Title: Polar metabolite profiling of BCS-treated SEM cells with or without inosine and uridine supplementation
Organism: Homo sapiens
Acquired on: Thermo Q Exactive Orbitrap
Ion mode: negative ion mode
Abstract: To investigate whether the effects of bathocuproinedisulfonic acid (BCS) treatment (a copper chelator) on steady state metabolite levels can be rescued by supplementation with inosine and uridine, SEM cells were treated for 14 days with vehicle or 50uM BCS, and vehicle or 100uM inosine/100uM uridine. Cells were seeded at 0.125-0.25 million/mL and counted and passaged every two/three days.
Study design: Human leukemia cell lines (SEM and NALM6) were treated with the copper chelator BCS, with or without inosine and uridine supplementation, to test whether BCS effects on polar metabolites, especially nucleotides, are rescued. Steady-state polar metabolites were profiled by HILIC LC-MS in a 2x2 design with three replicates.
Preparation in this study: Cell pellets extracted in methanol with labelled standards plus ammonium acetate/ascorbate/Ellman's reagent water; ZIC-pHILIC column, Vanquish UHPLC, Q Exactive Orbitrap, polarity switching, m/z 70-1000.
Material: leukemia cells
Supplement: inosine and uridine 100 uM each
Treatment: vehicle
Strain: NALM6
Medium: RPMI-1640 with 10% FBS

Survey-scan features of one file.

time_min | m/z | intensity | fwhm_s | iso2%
11.98 | 138.021 | 9.5e5 | 227 | -
11.98 | 461.057 | 9.0e5 | 17 | -
11.98 | 349.041 | 3.2e5 | 16 | -
11.98 | 502.877 | 2.3e5 | 8 | -
11.98 | 504.877 | 2.1e5 | 5 | -
11.98 | 378.048 | 1.9e5 | 15 | -
11.98 | 335.062 | 1.4e5 | 27 | -
11.98 | 154.982 | 1.2e5 | 35 | -
12.00 | 267.072 | 3.2e5 | 16 | -
12.00 | 372.971 | 2.3e5 | 18 | -
12.00 | 477.069 | 1.6e5 | 11 | -
12.02 | 527.957 | 1.8e5 | 17 | -
12.04 | 259.046 | 5.9e5 | 19 | -
12.04 | 197.969 | 5.7e5 | 11 | -
12.04 | 449.057 | 2.4e5 | 22 | -
12.04 | 305.052 | 1.4e5 | 9 | -
12.04 | 417.048 | 1.3e5 | 7 | -
12.04 | 148.995 | 8.6e4 | 165 | -
12.06 | 124.018 | 2.2e5 | 13 | -
12.06 | 94.996 | 1.9e5 | 12 | -
12.06 | 385.062 | 1.8e5 | 21 | -
12.06 | 260.992 | 1.6e5 | 11 | -
12.06 | 217.018 | 1.6e5 | 24 | -
12.06 | 153.986 | 1.5e5 | 15 | -
12.06 | 263.475 | 1.3e5 | 11 | -
12.06 | 258.985 | 1.2e5 | 9 | -
12.06 | 188.983 | 1.1e5 | 53 | -
12.06 | 121.042 | 6.5e4 | 86 | -
12.08 | 516.965 | 2.2e5 | 36 | -
12.08 | 307.031 | 1.8e5 | 19 | -
12.08 | 148.035 | 1.2e5 | 161 | -
12.08 | 431.047 | 1.1e5 | 28 | -
12.08 | 128.000 | 9.0e4 | 24 | -
12.08 | 97.029 | 8.9e4 | 28 | -
12.10 | 383.046 | 2.9e5 | 24 | -
12.10 | 479.068 | 1.8e5 | 47 | -
12.10 | 565.099 | 1.1e5 | 28 | -
12.10 | 161.037 | 9.8e4 | 24 | -
12.10 | 297.083 | 9.4e4 | 13 | -
12.10 | 171.140 | 8.2e4 | 34 | -
12.12 | 396.970 | 1.7e5 | 23 | -
12.12 | 322.980 | 1.7e5 | 51 | -
12.12 | 201.041 | 1.6e5 | 12 | -
12.12 | 393.048 | 9.8e4 | 9 | -
12.12 | 291.008 | 9.7e4 | 8 | -
12.12 | 500.971 | 9.3e4 | 11 | -
12.12 | 336.327 | 8.6e4 | 23 | -
12.12 | 212.990 | 8.0e4 | 13 | -
12.12 | 351.057 | 7.9e4 | 37 | -
12.12 | 87.020 | 7.6e4 | 31 | -
12.14 | 219.052 | 9.0e4 | 7 | -
12.14 | 203.020 | 7.0e4 | 18 | -
12.14 | 124.004 | 6.8e4 | 17 | -
12.14 | 363.056 | 6.1e4 | 11 | -
12.16 | 251.962 | 1.8e5 | 11 | -
12.16 | 189.041 | 1.0e5 | 17 | -
12.16 | 216.021 | 6.0e4 | 5 | -
12.18 | 261.025 | 5.1e5 | 23 | -
12.18 | 341.073 | 3.3e5 | 14 | -
12.18 | 539.069 | 2.8e5 | 18 | -
12.18 | 71.014 | 2.1e5 | 43 | -
12.18 | 476.895 | 1.5e5 | 18 | -
12.18 | 219.176 | 7.1e4 | 14 | -
12.18 | 528.959 | 4.7e4 | 17 | -
12.18 | 182.994 | 4.7e4 | 12 | -
12.18 | 371.975 | 4.6e4 | 6 | -
12.20 | 426.057 | 5.8e5 | 38 | -
12.20 | 512.955 | 2.4e5 | 25 | -
12.20 | 474.897 | 2.3e5 | 24 | -
12.20 | 467.048 | 1.6e5 | 32 | -
12.20 | 293.015 | 1.5e5 | 30 | -
12.20 | 365.975 | 9.8e4 | 8 | -
12.20 | 335.043 | 9.7e4 | 6 | -
12.20 | 162.021 | 7.9e4 | 14 | -
12.20 | 193.009 | 7.4e4 | 11 | -
12.20 | 142.016 | 7.3e4 | 29 | -
12.20 | 168.992 | 7.1e4 | 11 | -
12.20 | 505.932 | 6.8e4 | 9 | -
12.20 | 85.004 | 6.7e4 | 76 | -
12.20 | 184.962 | 6.7e4 | 20 | -
12.20 | 359.025 | 5.9e4 | 14 | -
12.22 | 286.919 | 1.2e5 | 19 | -
12.22 | 392.047 | 6.1e4 | 11 | -
12.22 | 143.036 | 5.2e4 | 18 | -
12.24 | 87.009 | 7.2e5 | 24 | -
12.24 | 134.995 | 1.2e5 | 26 | -
12.24 | 312.172 | 7.3e4 | 43 | -
12.24 | 221.031 | 5.1e4 | 11 | -
12.26 | 533.077 | 6.6e4 | 20 | -
12.26 | 265.056 | 6.4e4 | 27 | -
12.26 | 144.032 | 5.9e4 | 6 | -
12.26 | 136.005 | 5.3e4 | 15 | -
12.28 | 216.015 | 1.7e6 | 32 | -
12.28 | 172.026 | 5.5e5 | 30 | -
12.28 | 117.988 | 4.1e5 | 23 | -
12.28 | 429.058 | 1.1e5 | 30 | -
12.28 | 437.057 | 7.6e4 | 14 | -
12.28 | 213.993 | 6.6e4 | 19 | -
12.28 | 87.045 | 4.9e4 | 6 | -
12.28 | 129.093 | 4.7e4 | 13 | -
12.28 | 94.030 | 4.2e4 | 18 | -
12.30 | 323.062 | 1.4e5 | 14 | -
12.30 | 371.025 | 6.9e4 | 23 | -
12.30 | 116.000 | 6.3e4 | 18 | -
12.30 | 452.076 | 6.2e4 | 31 | -
12.30 | 402.995 | 6.1e4 | 20 | -
12.30 | 157.088 | 5.9e4 | 60 | -
12.30 | 164.036 | 5.0e4 | 31 | -
12.32 | 125.026 | 4.3e5 | 31 | -
12.32 | 158.995 | 1.7e5 | 15 | -
12.32 | 118.989 | 1.3e5 | 28 | -
12.32 | 116.989 | 9.2e4 | 14 | -
12.32 | 584.092 | 8.8e4 | 19 | -
12.32 | 175.034 | 8.7e4 | 42 | -
12.32 | 238.979 | 8.1e4 | 77 | -
12.32 | 138.966 | 6.3e4 | 12 | -
12.32 | 580.031 | 5.7e4 | 11 | -
12.32 | 113.001 | 5.2e4 | 15 | -
12.34 | 99.009 | 6.6e5 | 12 | -
12.34 | 315.995 | 2.2e5 | 24 | -
12.34 | 381.031 | 1.2e5 | 15 | -
12.34 | 288.975 | 4.4e4 | 12 | -
12.36 | 360.971 | 5.6e4 | 17 | -
12.36 | 467.067 | 4.6e4 | 12 | -
12.36 | 407.083 | 3.8e4 | 17 | -
12.38 | 579.028 | 3.0e5 | 14 | -
12.38 | 387.057 | 1.1e5 | 21 | -
12.38 | 175.018 | 7.2e4 | 10 | -
12.38 | 116.961 | 4.5e4 | 25 | -
12.38 | 171.031 | 4.3e4 | 6 | -
12.40 | 353.036 | 1.4e5 | 17 | -
12.40 | 495.079 | 8.4e4 | 32 | -
12.42 | 321.046 | 2.9e5 | 18 | -
12.42 | 544.953 | 2.7e5 | 21 | -
12.42 | 247.046 | 1.1e5 | 46 | -
12.42 | 146.995 | 9.7e4 | 18 | -
12.42 | 171.067 | 5.1e4 | 20 | -
12.42 | 523.074 | 4.8e4 | 35 | -
12.42 | 178.016 | 4.6e4 | 8 | -
12.42 | 217.977 | 4.0e4 | 8 | -
12.42 | 169.989 | 3.9e4 | 12 | -
12.42 | 135.058 | 3.8e4 | 29 | -
12.42 | 516.092 | 3.7e4 | 12 | -
12.42 | 366.986 | 3.1e4 | 8 | -
12.44 | 356.026 | 1.8e5 | 21 | -
12.44 | 78.959 | 1.0e5 | 10 | -
12.44 | 341.015 | 7.5e4 | 23 | -
12.44 | 180.031 | 4.5e4 | 14 | -
12.44 | 130.052 | 4.2e4 | 11 | -
12.44 | 235.171 | 4.0e4 | 12 | -
12.46 | 451.073 | 3.0e5 | 40 | -
12.46 | 141.021 | 2.4e5 | 39 | -
12.46 | 442.017 | 1.8e5 | 20 | -
12.46 | 272.471 | 9.4e4 | 13 | -
12.46 | 505.064 | 6.6e4 | 17 | -
12.46 | 101.061 | 5.8e4 | 35 | -
12.46 | 497.078 | 5.2e4 | 39 | -
12.46 | 379.052 | 4.8e4 | 29 | -
12.46 | 159.067 | 3.7e4 | 11 | -
12.48 | 543.951 | 1.2e6 | 21 | -
12.48 | 349.041 | 1.0e6 | 20 | -
12.48 | 426.937 | 5.1e5 | 55 | 15
12.48 | 271.473 | 4.6e5 | 19 | -
12.48 | 410.047 | 3.0e5 | 35 | -
12.48 | 515.088 | 2.1e5 | 26 | -
12.48 | 545.950 | 2.1e5 | 21 | -
12.48 | 392.036 | 1.1e5 | 30 | -
12.48 | 309.046 | 8.7e4 | 43 | -
12.48 | 641.924 | 6.0e4 | 20 | -
12.48 | 135.021 | 4.3e4 | 17 | -
12.50 | 503.981 | 3.7e5 | 32 | -
12.52 | 565.935 | 1.0e5 | 29 | -
12.52 | 493.064 | 7.4e4 | 67 | -
12.52 | 236.106 | 6.4e4 | 7 | -
12.52 | 314.041 | 6.4e4 | 19 | -
12.52 | 134.026 | 5.3e4 | 31 | -
12.54 | 289.020 | 5.7e5 | 20 | -
12.54 | 87.009 | 5.4e5 | 5 | -
12.54 | 345.058 | 2.6e5 | 15 | -
12.54 | 523.987 | 7.1e4 | 21 | -
12.54 | 463.986 | 5.9e4 | 23 | -
12.54 | 357.029 | 5.2e4 | 11 | -
12.54 | 365.994 | 5.1e4 | 57 | -
12.54 | 481.064 | 4.1e4 | 11 | -
12.54 | 480.070 | 4.1e4 | 11 | -
12.54 | 130.016 | 3.8e4 | 17 | -
12.56 | 397.043 | 9.9e4 | 50 | -
12.56 | 411.048 | 7.5e4 | 39 | -
12.56 | 240.052 | 6.8e4 | 21 | -
12.56 | 219.042 | 5.1e4 | 66 | -
12.56 | 150.021 | 4.8e4 | 8 | -
12.56 | 386.929 | 4.2e4 | 12 | -
12.56 | 96.985 | 4.0e4 | 33 | -
12.56 | 277.020 | 3.9e4 | 17 | -
12.56 | 373.041 | 3.3e4 | 10 | -
12.58 | 390.036 | 1.8e5 | 42 | -
12.58 | 187.997 | 9.3e4 | 11 | -
12.58 | 243.015 | 5.8e4 | 50 | -
12.58 | 186.006 | 4.7e4 | 13 | -
12.58 | 351.046 | 4.3e4 | 10 | -
